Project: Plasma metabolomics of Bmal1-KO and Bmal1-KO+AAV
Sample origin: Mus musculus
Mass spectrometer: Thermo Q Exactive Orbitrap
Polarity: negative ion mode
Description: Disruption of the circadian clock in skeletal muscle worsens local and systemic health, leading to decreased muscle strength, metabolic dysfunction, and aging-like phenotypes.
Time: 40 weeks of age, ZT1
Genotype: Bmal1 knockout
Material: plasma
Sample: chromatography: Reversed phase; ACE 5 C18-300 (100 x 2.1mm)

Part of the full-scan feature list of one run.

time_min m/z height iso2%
1.48 217.029 7.9e5 -
1.48 220.976 6.1e5 -
1.48 171.041 4.4e5 -
1.49 372.023 2.4e5 -
1.49 208.064 1.1e5 -
1.49 100.040 1.1e5 -
1.50 411.084 1.9e5 -
1.50 157.025 1.8e5 -
1.50 276.031 1.4e5 -
1.50 112.017 1.3e5 -
1.50 319.076 6.4e5 -
1.50 206.002 5.7e5 -
1.50 207.999 2.0e5 -
1.50 322.027 1.4e5 -
1.50 169.017 1.3e5 -
1.50 179.008 1.1e5 -
1.50 220.028 3.3e5 -
1.50 328.044 2.8e5 -
1.50 220.939 2.2e5 -
1.50 232.005 1.9e5 -
1.50 115.004 1.6e5 -
1.50 284.018 1.6e5 -
1.50 164.039 1.5e5 -
1.50 278.001 1.4e5 -
1.50 218.026 1.4e5 -
1.50 173.020 1.3e5 -
1.50 387.064 1.3e5 -
1.50 308.038 1.2e5 -
1.50 308.073 1.2e5 -
1.50 372.070 1.0e5 -
1.51 335.109 8.7e5 4
1.51 144.006 1.3e5 -
1.52 351.056 1.1e5 -
1.52 204.087 2.5e5 -
1.52 359.071 1.7e5 -
1.54 195.033 2.6e5 -
1.54 287.086 1.7e5 -
1.54 96.969 1.5e5 -
1.54 181.995 5.1e5 -
1.55 96.969 1.6e5 -
